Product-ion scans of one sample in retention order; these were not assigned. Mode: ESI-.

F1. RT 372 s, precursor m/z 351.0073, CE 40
92.995=117 / 108.989=78 / 116.995=138 / 128.995=124 / 140.995=127 / 166.992=111 / 170.987=93 / 178.992=556 / 182.987=105 / 187.017=94 / 194.987=117 / 197.003=139 / 198.998=304 / 202.992=161 / 206.987=344 / 214.992=204 / 216.989=426 / 223.000=78 / 226.993=514 / 230.986=77 / 234.999=98 / 240.988=224 / 242.985=154 / 244.983=256 / 246.999=661 / 248.996=107 / 250.994=127 / 262.993=191 / 264.988=190 / 266.985=166 / 267.008=157 / 271.000=133 / 290.985=999 / 302.983=181 / 310.993=612 / 330.988=490

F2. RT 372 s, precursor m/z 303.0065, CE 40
68.994=78 / 92.995=169 / 116.927=69 / 116.994=154 / 128.995=82 / 140.994=59 / 142.991=60 / 152.995=66 / 154.991=118 / 166.992=243 / 170.986=81 / 176.995=84 / 178.992=292 / 186.998=64 / 192.990=73 / 194.986=167 / 195.005=67 / 198.999=207 / 202.992=173 / 204.989=78 / 206.986=65 / 214.992=351 / 216.989=765 / 219.006=127 / 222.981=75 / 223.001=215 / 232.984=74 / 235.000=230 / 236.994=101 / 242.983=313 / 243.010=83 / 254.983=372 / 262.991=501 / 282.976=999 / 283.008=100 / 284.975=89

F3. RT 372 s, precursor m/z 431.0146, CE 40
68.995=293 / 78.958=880 / 92.995=384 / 116.995=415 / 121.029=297 / 178.992=373 / 190.992=532 / 202.993=533 / 204.989=306 / 210.998=392 / 214.993=372 / 216.988=310 / 218.987=444 / 222.999=762 / 226.991=802 / 228.989=515 / 238.994=576 / 240.988=796 / 243.006=417 / 246.999=620 / 256.984=458 / 259.000=407 / 264.990=389 / 267.006=590 / 276.990=341 / 278.984=429 / 302.989=641 / 306.977=999 / 307.015=473 / 326.985=322 / 330.985=471 / 342.982=303 / 350.993=568 / 370.992=523 / 390.987=404 / 410.998=673

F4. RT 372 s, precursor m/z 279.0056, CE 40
68.994=112 / 79.956=63 / 92.994=166 / 94.993=62 / 96.959=278 / 104.995=43 / 112.984=56 / 116.994=260 / 130.992=184 / 132.989=88 / 140.994=114 / 142.991=129 / 152.995=124 / 166.991=96 / 171.005=53 / 173.002=45 / 180.988=120 / 182.986=107 / 190.992=628 / 192.989=373 / 194.986=75 / 198.999=46 / 202.993=155 / 207.081=79 / 209.003=77 / 210.980=65 / 210.999=326 / 214.993=83 / 218.987=668 / 228.987=119 / 230.986=166 / 231.009=154 / 235.077=113 / 238.993=999 / 250.993=102 / 259.002=708

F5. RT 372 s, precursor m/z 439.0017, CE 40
92.994=160 / 112.985=140 / 128.996=179 / 178.992=243 / 190.992=175 / 194.986=198 / 202.992=191 / 204.990=233 / 216.989=263 / 218.229=862 / 218.255=160 / 226.993=265 / 228.989=320 / 235.925=212 / 240.988=211 / 250.993=238 / 254.987=170 / 262.992=142 / 264.988=186 / 266.987=408 / 274.992=252 / 290.988=176 / 292.985=160 / 294.979=217 / 302.986=276 / 310.997=157 / 314.989=325 / 330.983=142 / 338.985=227 / 350.988=150 / 358.991=183 / 378.988=394 / 398.999=375 / 419.002=410 / 420.956=682 / 439.002=999

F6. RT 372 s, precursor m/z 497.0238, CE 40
68.995=126 / 78.958=233 / 94.994=132 / 96.959=158 / 115.920=141 / 128.996=172 / 135.044=248 / 164.997=140 / 197.002=138 / 202.994=165 / 214.992=223 / 216.989=156 / 220.957=525 / 226.991=152 / 240.990=287 / 253.010=145 / 258.999=135 / 262.994=134 / 264.988=999 / 284.997=357 / 292.983=576 / 302.987=158 / 305.002=133 / 306.982=142 / 312.990=664 / 332.995=566 / 348.899=732 / 353.004=604 / 373.010=305 / 393.017=177 / 396.993=170 / 404.905=220 / 417.006=151 / 457.003=213 / 477.001=151 / 478.930=296

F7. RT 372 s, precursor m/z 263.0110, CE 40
92.928=49 / 92.994=52 / 116.994=57 / 128.994=128 / 148.918=32 / 156.990=78 / 164.996=32 / 166.992=160 / 176.995=50 / 178.992=88 / 186.998=41 / 194.987=287 / 198.998=34 / 202.992=381 / 203.012=53 / 214.993=178 / 222.981=167 / 222.999=444 / 242.984=999

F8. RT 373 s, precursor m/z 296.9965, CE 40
68.994=112 / 87.924=37 / 92.994=62 / 94.993=43 / 103.919=37 / 112.984=101 / 116.994=90 / 128.996=65 / 132.990=65 / 140.995=153 / 142.991=43 / 144.990=45 / 152.995=58 / 161.001=51 / 168.989=42 / 173.000=50 / 178.992=89 / 182.986=49 / 188.996=106 / 190.992=179 / 193.007=58 / 200.996=40 / 204.988=39 / 206.986=42 / 209.002=98 / 216.988=66 / 219.769=87 / 226.993=63 / 228.988=566 / 236.996=114 / 240.989=50 / 248.996=209 / 256.982=865 / 268.984=58 / 276.988=647 / 296.996=999

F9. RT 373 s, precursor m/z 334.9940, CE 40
68.995=103 / 92.995=96 / 108.989=97 / 112.984=148 / 115.919=283 / 116.994=225 / 130.943=298 / 132.989=88 / 140.995=91 / 154.992=87 / 166.992=132 / 178.992=237 / 182.987=113 / 186.998=129 / 190.992=331 / 202.992=91 / 204.989=119 / 206.987=131 / 210.999=318 / 216.989=253 / 218.760=275 / 218.987=101 / 226.991=270 / 228.989=662 / 231.006=292 / 244.983=158 / 247.002=211 / 248.995=109 / 254.984=195 / 264.990=96 / 266.985=683 / 274.993=327 / 286.995=93 / 294.977=850 / 314.983=807 / 334.991=999

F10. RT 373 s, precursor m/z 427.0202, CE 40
68.994=328 / 92.994=291 / 112.984=355 / 115.919=321 / 176.995=271 / 178.992=277 / 190.992=272 / 214.992=586 / 216.988=276 / 218.987=331 / 234.999=646 / 238.992=531 / 240.989=392 / 242.985=410 / 252.989=592 / 254.984=304 / 259.000=365 / 262.993=999 / 266.986=334 / 268.984=258 / 271.000=242 / 280.986=438 / 282.999=987 / 290.953=265 / 290.987=733 / 298.993=270 / 300.990=398 / 302.999=305 / 318.988=530 / 326.990=692 / 338.987=332 / 346.988=377 / 358.993=519 / 366.990=625 / 386.994=611 / 406.987=847

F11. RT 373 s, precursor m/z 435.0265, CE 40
68.994=99 / 78.958=110 / 92.995=118 / 116.995=90 / 140.995=101 / 146.986=88 / 154.992=118 / 178.992=97 / 200.997=101 / 202.991=193 / 214.992=95 / 216.989=187 / 218.986=94 / 222.998=160 / 230.986=102 / 238.992=107 / 240.988=236 / 250.993=180 / 259.000=92 / 260.996=96 / 264.989=108 / 266.987=204 / 267.233=999 / 268.982=111 / 270.997=107 / 286.993=144 / 288.990=143 / 290.982=491 / 310.989=260 / 314.988=144 / 326.989=165 / 330.997=206 / 354.988=145 / 374.992=203 / 394.989=239 / 415.000=202

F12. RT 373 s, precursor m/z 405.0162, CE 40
86.985=48 / 92.994=62 / 116.995=41 / 154.992=36 / 190.992=70 / 193.007=35 / 200.881=49 / 204.988=54 / 216.990=36 / 228.989=56 / 231.005=39 / 236.996=54 / 238.993=54 / 240.989=999 / 252.987=40 / 254.986=82 / 256.981=40 / 257.007=34 / 258.999=37 / 260.995=658 / 268.868=59 / 268.985=60 / 276.985=103 / 278.987=71 / 281.002=633 / 284.980=67 / 296.993=40 / 301.008=261 / 304.982=118 / 316.987=66 / 321.016=93 / 324.989=216 / 336.991=33 / 344.996=143 / 365.002=159 / 385.002=150

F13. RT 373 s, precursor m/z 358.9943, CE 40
68.994=71 / 92.995=184 / 116.994=38 / 154.991=37 / 164.994=33 / 178.990=41 / 186.997=32 / 202.992=109 / 204.989=105 / 205.007=33 / 214.990=48 / 215.011=38 / 219.134=79 / 219.161=48 / 222.997=64 / 230.985=75 / 232.980=41 / 238.990=53 / 240.986=63 / 242.985=37 / 250.992=130 / 252.988=102 / 254.986=999 / 258.977=31 / 268.941=39 / 268.982=57 / 271.002=74 / 274.992=319 / 278.983=208 / 290.985=272 / 292.982=31 / 298.991=191 / 318.976=287 / 338.982=230 / 342.959=83 / 358.991=656

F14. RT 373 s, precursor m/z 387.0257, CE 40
68.995=101 / 92.994=166 / 112.984=101 / 116.995=109 / 128.996=98 / 136.893=92 / 154.992=120 / 166.992=126 / 202.992=611 / 204.988=104 / 214.992=131 / 216.989=530 / 218.986=92 / 222.998=999 / 234.999=103 / 236.995=107 / 238.992=193 / 240.988=252 / 243.005=774 / 252.990=165 / 254.984=269 / 258.998=132 / 263.012=665 / 266.985=179 / 278.988=209 / 282.981=512 / 283.017=257 / 286.994=244 / 290.987=145 / 302.985=276 / 306.982=225 / 318.984=134 / 326.990=263 / 346.991=267 / 366.988=255 / 367.014=197

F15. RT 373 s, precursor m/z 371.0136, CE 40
68.994=234 / 92.994=229 / 116.994=231 / 128.996=144 / 140.995=129 / 143.107=214 / 152.996=175 / 154.992=140 / 156.990=122 / 166.993=159 / 173.003=132 / 176.996=210 / 178.992=419 / 197.003=231 / 198.999=192 / 206.986=230 / 214.993=225 / 216.989=519 / 219.178=210 / 226.992=313 / 234.999=123 / 235.926=119 / 240.989=169 / 242.985=216 / 244.984=195 / 246.999=358 / 262.993=281 / 264.988=309 / 266.983=577 / 286.988=281 / 290.985=730 / 302.983=427 / 310.994=432 / 330.982=497 / 350.988=547 / 371.009=999

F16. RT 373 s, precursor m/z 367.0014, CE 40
68.994=136 / 92.994=162 / 96.959=106 / 116.994=179 / 128.995=130 / 166.991=201 / 178.992=262 / 190.992=193 / 194.987=115 / 198.998=196 / 202.992=337 / 214.992=200 / 216.989=243 / 218.986=145 / 219.005=139 / 220.269=277 / 222.999=505 / 228.990=114 / 230.987=169 / 238.990=214 / 240.989=592 / 242.984=145 / 243.005=272 / 250.994=120 / 259.001=222 / 263.011=260 / 266.985=318 / 278.984=573 / 286.992=261 / 290.987=117 / 298.993=108 / 306.977=848 / 318.981=139 / 326.982=556 / 346.992=615 / 366.996=999

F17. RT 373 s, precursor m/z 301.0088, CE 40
68.995=61 / 81.952=80 / 108.990=57 / 116.994=299 / 128.995=105 / 132.989=89 / 144.990=129 / 154.992=69 / 164.926=112 / 164.996=138 / 166.992=209 / 170.987=61 / 176.996=75 / 182.986=69 / 185.001=119 / 190.992=62 / 192.990=56 / 194.987=245 / 197.002=109 / 200.997=105 / 204.989=245 / 212.996=123 / 214.993=151 / 216.989=216 / 221.004=139 / 232.982=404 / 233.003=74 / 236.996=68 / 240.988=999 / 252.988=345 / 260.977=221 / 261.001=494 / 272.997=74 / 280.986=468 / 281.005=374 / 284.994=55

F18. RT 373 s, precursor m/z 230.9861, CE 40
66.998=22 / 68.995=144 / 91.054=40 / 92.995=70 / 94.993=26 / 99.925=42 / 115.919=42 / 116.927=26 / 116.995=263 / 132.989=21 / 140.995=241 / 142.991=47 / 144.990=36 / 154.991=89 / 161.001=44 / 163.039=103 / 164.995=27 / 166.991=27 / 171.005=50 / 181.007=34 / 182.987=213 / 183.005=32 / 187.941=44 / 190.992=670 / 202.992=62 / 210.981=290 / 210.999=619 / 230.986=999

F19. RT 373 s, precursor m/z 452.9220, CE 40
78.958=61 / 92.995=60 / 112.984=999 / 128.995=46 / 152.996=39 / 166.993=40 / 180.972=172 / 190.994=39 / 202.992=53 / 214.992=50 / 223.000=46 / 224.805=41 / 228.988=40 / 238.993=46 / 240.989=158 / 248.960=369 / 248.992=54 / 256.984=53 / 260.997=47 / 264.989=39 / 268.986=81 / 276.989=54 / 278.987=75 / 285.208=46 / 288.989=58 / 304.983=45 / 308.999=90 / 326.987=50 / 328.991=61 / 348.991=39 / 352.988=80 / 364.988=39 / 372.991=63 / 392.992=90 / 412.991=61 / 433.001=85

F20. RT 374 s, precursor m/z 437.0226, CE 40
92.995=82 / 164.926=94 / 202.992=109 / 205.008=85 / 214.992=77 / 216.988=161 / 221.138=147 / 222.998=87 / 228.989=84 / 240.990=153 / 248.997=78 / 252.989=999 / 264.989=120 / 266.986=286 / 268.983=96 / 270.922=317 / 272.996=896 / 288.990=139 / 290.987=160 / 293.003=664 / 300.989=82 / 304.982=75 / 313.009=450 / 316.986=141 / 328.985=113 / 332.975=95 / 333.018=247 / 336.991=201 / 344.939=77 / 352.984=98 / 357.000=229 / 377.000=148 / 396.992=194 / 402.928=96 / 417.010=277 / 418.960=928

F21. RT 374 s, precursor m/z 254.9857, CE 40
68.994=49 / 92.995=188 / 111.004=8 / 116.995=41 / 128.995=43 / 140.995=37 / 142.991=10 / 151.015=15 / 154.991=8 / 164.994=24 / 166.990=80 / 167.009=25 / 169.007=9 / 170.985=22 / 171.022=9 / 174.999=11 / 178.992=51 / 179.009=10 / 185.001=14 / 186.997=29 / 187.016=9 / 187.132=14 / 190.991=13 / 194.985=122 / 195.005=26 / 204.987=39 / 205.007=13 / 206.987=54 / 212.042=8 / 214.992=234 / 219.980=23 / 222.998=9 / 226.990=22 / 234.976=27 / 235.001=157 / 254.984=999

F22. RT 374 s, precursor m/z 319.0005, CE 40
68.995=72 / 92.994=132 / 112.984=73 / 116.994=240 / 128.996=65 / 152.996=50 / 154.992=118 / 164.996=65 / 166.991=150 / 170.987=96 / 182.987=115 / 186.999=63 / 190.993=141 / 194.987=135 / 202.992=154 / 204.989=170 / 211.000=60 / 214.993=195 / 218.824=106 / 218.988=141 / 223.000=61 / 228.989=81 / 230.984=115 / 231.007=58 / 232.983=229 / 234.999=99 / 238.992=247 / 248.997=60 / 250.991=148 / 252.991=68 / 254.987=82 / 259.001=188 / 278.985=999 / 290.986=135 / 298.993=637 / 318.999=620

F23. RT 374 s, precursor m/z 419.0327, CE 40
92.995=165 / 116.995=164 / 140.995=130 / 178.992=201 / 205.008=125 / 214.992=618 / 216.988=286 / 222.998=131 / 226.993=172 / 228.989=564 / 234.999=870 / 240.989=126 / 244.983=183 / 248.995=195 / 250.994=188 / 252.991=180 / 255.006=999 / 264.990=200 / 266.986=677 / 270.923=146 / 275.013=602 / 290.983=270 / 292.986=131 / 294.981=663 / 295.018=409 / 298.995=171 / 302.988=217 / 314.988=493 / 315.024=141 / 318.985=211 / 330.986=181 / 334.993=261 / 338.993=289 / 358.987=194 / 378.991=237 / 398.996=306

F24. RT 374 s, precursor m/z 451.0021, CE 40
78.958=156 / 92.995=153 / 152.996=142 / 178.992=213 / 186.999=184 / 190.992=230 / 202.994=156 / 204.990=147 / 216.988=145 / 226.992=639 / 228.990=284 / 238.993=164 / 240.989=665 / 246.998=978 / 256.983=138 / 260.996=139 / 267.007=794 / 278.984=722 / 283.193=168 / 287.013=694 / 302.987=163 / 306.982=999 / 307.019=500 / 314.985=210 / 326.984=550 / 327.024=317 / 330.995=147 / 342.983=155 / 346.991=507 / 350.998=260 / 367.001=280 / 370.994=148 / 390.989=198 / 411.001=304 / 431.004=374 / 451.007=755

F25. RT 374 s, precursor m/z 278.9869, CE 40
68.995=60 / 79.956=31 / 92.994=75 / 96.959=120 / 112.984=25 / 116.994=92 / 130.992=105 / 132.990=38 / 140.994=56 / 142.991=75 / 152.995=46 / 164.995=20 / 166.992=45 / 171.006=22 / 180.989=200 / 182.987=40 / 190.992=268 / 192.989=291 / 194.987=23 / 199.000=34 / 202.993=46 / 207.081=84 / 209.004=23 / 210.981=27 / 211.000=125 / 211.019=19 / 214.993=31 / 218.987=284 / 228.989=55 / 230.982=90 / 231.006=76 / 235.076=104 / 238.993=444 / 250.992=44 / 259.003=334 / 278.988=999

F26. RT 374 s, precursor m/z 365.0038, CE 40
87.924=215 / 103.919=282 / 116.995=193 / 140.995=239 / 173.001=256 / 178.991=209 / 188.996=256 / 190.992=535 / 200.996=490 / 209.002=222 / 213.014=194 / 214.992=203 / 216.989=220 / 218.987=370 / 221.002=502 / 221.169=362 / 228.988=618 / 236.995=276 / 238.993=379 / 240.986=726 / 241.010=334 / 256.981=760 / 260.993=380 / 264.988=868 / 266.986=266 / 268.984=192 / 276.989=690 / 278.983=531 / 280.997=199 / 284.980=424 / 285.002=554 / 296.999=421 / 304.988=877 / 316.983=388 / 324.989=999 / 344.986=711

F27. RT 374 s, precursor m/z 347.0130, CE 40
68.995=254 / 112.985=235 / 116.995=98 / 166.992=108 / 178.992=93 / 183.005=80 / 190.992=239 / 194.986=116 / 198.999=108 / 202.992=172 / 207.081=84 / 210.998=105 / 214.993=98 / 216.990=84 / 218.987=210 / 219.005=79 / 222.999=178 / 226.992=112 / 228.989=113 / 230.986=98 / 238.992=376 / 240.988=567 / 243.006=95 / 246.978=86 / 247.002=74 / 250.993=105 / 256.984=98 / 258.998=159 / 266.984=336 / 276.989=74 / 278.984=508 / 279.067=157 / 286.990=346 / 298.994=123 / 306.976=999 / 326.983=751

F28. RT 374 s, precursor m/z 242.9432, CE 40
92.995=189 / 116.995=71 / 118.965=161 / 128.995=95 / 146.960=750 / 154.991=40 / 156.989=39 / 160.975=31 / 166.991=80 / 174.955=999 / 182.985=60 / 183.005=42 / 194.987=158 / 202.992=265 / 203.012=52 / 214.993=47 / 222.979=104 / 222.997=214 / 223.019=31

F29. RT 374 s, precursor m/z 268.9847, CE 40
68.995=178 / 92.995=48 / 104.994=33 / 108.989=47 / 116.994=140 / 132.990=53 / 140.994=57 / 152.996=60 / 154.992=226 / 161.001=35 / 164.995=32 / 172.885=82 / 173.001=37 / 178.992=129 / 180.990=43 / 182.986=113 / 188.996=106 / 198.998=32 / 200.880=133 / 200.996=100 / 202.993=54 / 204.989=135 / 209.003=146 / 218.986=34 / 220.984=207 / 221.003=35 / 228.988=999 / 240.989=181 / 248.997=826 / 268.984=929

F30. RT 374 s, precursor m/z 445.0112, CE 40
68.994=212 / 94.993=224 / 104.952=270 / 112.984=259 / 116.995=212 / 166.993=161 / 178.992=218 / 190.993=199 / 197.002=204 / 202.993=218 / 205.008=246 / 212.996=237 / 214.993=264 / 217.008=168 / 220.889=395 / 230.985=157 / 233.003=302 / 240.990=382 / 252.989=753 / 256.983=202 / 268.983=253 / 272.995=288 / 276.991=294 / 280.983=406 / 288.990=313 / 290.987=404 / 298.995=183 / 300.986=628 / 320.995=500 / 336.990=230 / 341.000=384 / 364.989=432 / 384.991=245 / 404.991=339 / 425.008=237 / 445.008=999

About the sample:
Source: Edwardsiella tarda
Acquired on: Agilent 6470A
Material: Bacterial cells
Strain: ATCC 15947
Medium: M9 minimal medium
Treatment: exogenous L-arginine
Time: 5 h
Sample: sample source: Wild-type
Project: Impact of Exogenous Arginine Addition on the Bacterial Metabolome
